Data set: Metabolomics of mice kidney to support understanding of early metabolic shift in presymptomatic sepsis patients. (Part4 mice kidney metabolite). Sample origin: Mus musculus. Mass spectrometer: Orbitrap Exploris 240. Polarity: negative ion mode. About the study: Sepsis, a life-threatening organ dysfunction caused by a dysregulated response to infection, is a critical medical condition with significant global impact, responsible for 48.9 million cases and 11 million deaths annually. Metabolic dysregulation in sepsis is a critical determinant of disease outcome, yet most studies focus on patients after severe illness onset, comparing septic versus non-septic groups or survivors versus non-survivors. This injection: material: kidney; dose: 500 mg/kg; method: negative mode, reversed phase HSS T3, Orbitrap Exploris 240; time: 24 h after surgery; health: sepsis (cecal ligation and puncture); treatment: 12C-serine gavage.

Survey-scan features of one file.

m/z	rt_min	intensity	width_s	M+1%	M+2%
100.934	4.80	3.1e5	4	-	-
461.909	4.80	2.4e5	2	-	-
174.077	4.80	2.3e5	4	-	-
301.131	4.80	1.9e5	3	30	-
463.906	4.80	1.5e5	2	-	-
274.141	4.80	1.4e5	4	-	-
497.886	4.80	9.8e4	2	-	-
499.883	4.80	9.2e4	2	-	-
436.969	4.80	9.0e4	2	-	-
231.099	4.80	7.9e4	3	-	-
481.967	4.80	7.7e4	3	-	-
471.938	4.80	6.5e4	3	-	-
262.965	4.81	1.4e5	4	-	-
346.162	4.81	6.7e4	3	-	-
317.099	4.81	6.7e4	3	-	-
144.923	4.82	9.5e4	11	-	-
199.899	4.82	8.6e4	10	-	-
293.885	4.82	6.5e4	8	-	-
219.845	4.83	2.0e5	16	-	-
286.189	4.83	1.7e5	4	-	-
221.842	4.83	1.4e5	16	-	-
123.902	4.83	9.8e4	10	-	-
167.928	4.83	7.9e4	9	-	-
219.863	4.83	7.8e4	10	-	-
248.904	4.83	6.8e4	10	-	-
303.913	4.83	6.7e4	10	-	-
180.900	4.85	1.6e5	17	-	-
250.039	4.85	1.3e5	3	-	-
187.861	4.85	1.0e5	24	-	-
257.914	4.85	7.6e4	17	-	-
231.871	4.85	7.2e4	17	-	-
465.787	4.85	7.1e4	17	38	-
127.870	4.86	4.8e5	8	3	15
227.894	4.86	4.1e5	16	-	-
137.899	4.86	3.3e5	16	-	-
207.837	4.86	2.7e5	10	-	-
205.840	4.86	2.6e5	10	-	-
221.947	4.86	2.4e5	17	-	-
197.902	4.86	2.1e5	16	-	-
309.109	4.86	2.1e5	3	-	-
211.918	4.86	1.3e5	16	-	-
197.808	4.86	1.3e5	15	-	-
255.822	4.86	1.2e5	15	-	-
161.850	4.86	1.1e5	15	-	-
173.926	4.86	1.0e5	17	-	-
163.847	4.86	1.0e5	10	-	-
209.834	4.86	9.7e4	14	-	-
238.021	4.86	8.6e4	3	-	-
238.875	4.86	8.2e4	9	-	-
133.907	4.86	6.9e4	15	-	-
126.881	4.87	1.5e5	18	-	-
357.251	4.87	1.1e5	3	-	-
180.973	4.87	1.1e5	32	-	-
461.227	4.87	9.4e4	3	-	-
511.793	4.87	8.8e4	17	25	-
277.086	4.87	8.3e4	4	-	-
238.858	4.87	7.0e4	24	-	-
304.152	4.88	2.8e5	3	-	-
258.146	4.88	1.0e5	3	-	-
172.868	4.88	8.3e4	24	-	-
343.198	4.88	7.1e4	3	-	-
116.035	4.88	6.6e4	4	-	-
174.077	4.89	2.1e5	4	-	-
262.965	4.89	2.0e5	4	-	-
376.066	4.89	1.5e5	3	-	-
279.944	4.89	9.6e4	4	-	-
257.819	4.89	9.4e4	21	-	-
195.811	4.89	8.9e4	15	-	-
205.072	4.89	8.7e4	3	-	-
272.994	4.89	8.3e4	4	-	-
145.051	4.89	8.0e4	3	-	-
289.973	4.89	7.6e4	4	-	-
264.962	4.89	7.5e4	4	-	-
269.915	4.89	6.4e4	4	-	-
433.188	4.92	1.6e5	3	-	-
162.042	4.92	1.3e5	2	-	-
357.225	4.92	1.0e5	3	-	-
178.037	4.92	9.3e4	3	-	-
374.157	4.92	6.8e4	3	-	-
387.909	4.93	3.1e5	3	9	100
290.063	4.93	1.8e5	3	-	-
343.036	4.93	1.5e5	3	-	-
374.938	4.93	1.4e5	3	-	-
119.036	4.93	1.1e5	3	-	-
323.934	4.93	1.1e5	3	-	-
333.963	4.93	1.0e5	3	-	-
355.926	4.93	9.4e4	3	-	-
391.057	4.93	8.6e4	3	-	-
429.948	4.93	8.6e4	3	-	-
391.903	4.93	8.4e4	2	-	-
99.045	4.93	8.4e4	4	-	-
349.937	4.93	7.5e4	3	-	-
315.042	4.93	7.2e4	3	-	-
274.141	4.93	6.9e4	3	-	-
359.965	4.93	6.8e4	3	-	-
184.061	4.93	6.5e4	3	-	-
411.943	4.94	7.0e4	3	-	-
111.020	4.94	6.6e4	5	-	-
251.104	4.95	2.0e5	3	-	-
336.859	4.95	1.7e5	18	-	-
170.871	4.95	1.2e5	25	-	-
128.878	4.95	9.6e4	24	-	-
147.066	4.95	7.0e4	5	-	-
302.136	4.95	6.4e4	3	-	-
235.954	4.96	1.7e5	4	-	-
387.189	4.96	8.1e4	3	-	-
219.077	4.96	7.3e4	3	-	-
229.874	4.97	1.8e5	17	-	-
144.067	4.98	8.6e4	3	-	-
237.088	5.00	4.7e5	3	-	-
383.114	5.00	2.0e5	3	-	-
415.231	5.00	8.2e4	2	-	-
382.010	5.00	7.0e4	3	-	-
338.015	5.01	1.9e5	3	-	-
136.910	5.01	1.5e5	24	-	-
300.041	5.01	1.3e5	3	-	-
290.013	5.01	1.1e5	3	-	-
301.050	5.01	1.1e5	3	-	-
342.086	5.01	9.1e4	3	-	-
496.242	5.02	2.4e5	3	-	-
288.157	5.02	9.1e4	6	-	-
245.096	5.03	1.3e5	3	-	-
318.167	5.03	7.3e4	4	-	-
411.996	5.04	3.3e5	5	-	-
205.072	5.04	2.6e5	3	-	-
348.018	5.04	9.8e4	3	-	-
571.131	5.05	4.4e5	3	29	30
413.004	5.05	3.6e5	4	21	23
135.032	5.05	3.3e5	3	-	-
649.148	5.05	2.7e5	3	-	-
224.060	5.05	2.5e5	3	-	-
205.035	5.05	2.5e5	3	-	-
589.073	5.05	2.4e5	3	29	-
326.057	5.05	2.1e5	3	-	-
557.137	5.05	2.1e5	3	-	-
116.929	5.05	1.9e5	24	-	-
431.063	5.05	1.9e5	4	-	-
188.942	5.05	1.8e5	4	14	-
335.061	5.05	1.8e5	4	-	-
598.150	5.05	1.6e5	3	-	-
161.046	5.05	1.6e5	3	-	-
635.080	5.05	1.4e5	3	25	-
588.066	5.05	1.3e5	3	-	-
366.999	5.05	1.0e5	4	-	-
157.931	5.05	9.9e4	5	-	-
66.769	5.05	9.5e4	3	-	-
185.947	5.05	9.2e4	5	-	-
135.029	5.05	8.9e4	3	-	-
130.944	5.05	8.3e4	5	-	-
143.952	5.05	8.0e4	5	-	-
383.043	5.05	6.6e4	4	-	-
397.031	5.05	6.4e4	3	-	-
721.150	5.06	4.1e5	2	-	-
145.051	5.06	3.0e5	3	-	-
232.931	5.06	2.2e5	5	-	-
408.001	5.06	1.7e5	3	-	-
237.092	5.06	1.6e5	2	-	-
191.020	5.06	1.6e5	3	-	-
229.937	5.06	9.6e4	7	-	-
501.000	5.06	9.2e4	3	-	-
110.976	5.06	7.7e4	3	-	-
111.009	5.06	7.4e4	3	-	-
302.136	5.06	6.7e4	3	-	-
459.997	5.07	2.3e5	3	15	-
332.146	5.07	1.6e5	2	-	-
484.937	5.07	1.6e5	3	-	-
485.944	5.07	1.2e5	2	-	-
415.231	5.07	1.2e5	3	-	-
486.933	5.07	1.1e5	3	-	-
682.071	5.07	9.6e4	3	-	-
449.968	5.07	8.1e4	4	-	-
391.938	5.08	4.1e5	6	15	-
386.139	5.08	2.3e5	3	-	-
272.162	5.08	2.0e5	3	-	-
427.915	5.08	9.4e4	5	-	-
401.967	5.10	1.9e5	4	-	-
267.098	5.11	2.7e5	3	11	-
229.874	5.11	1.4e5	5	-	-
220.065	5.11	1.3e5	3	-	-
136.910	5.11	1.2e5	5	-	-
239.903	5.11	1.1e5	5	-	-
197.902	5.11	1.0e5	4	-	-
339.069	5.11	1.0e5	3	-	-
256.955	5.11	9.4e4	6	-	-
357.250	5.11	6.8e4	3	-	-
215.869	5.12	3.6e5	4	-	-
282.084	5.12	2.8e5	3	-	-
217.866	5.12	2.4e5	4	-	-
227.894	5.12	2.0e5	5	-	-
137.899	5.12	1.8e5	5	-	-
219.845	5.12	1.4e5	5	-	-
311.974	5.12	1.3e5	3	-	-
207.837	5.12	1.3e5	4	-	-
372.189	5.12	9.2e4	3	-	-
288.055	5.12	6.7e4	3	-	-
336.018	5.13	5.0e5	3	-	-
346.046	5.13	4.9e5	3	-	-
202.072	5.13	4.4e5	3	-	-
162.839	5.13	3.5e5	6	-	-
327.987	5.13	3.5e5	3	-	-
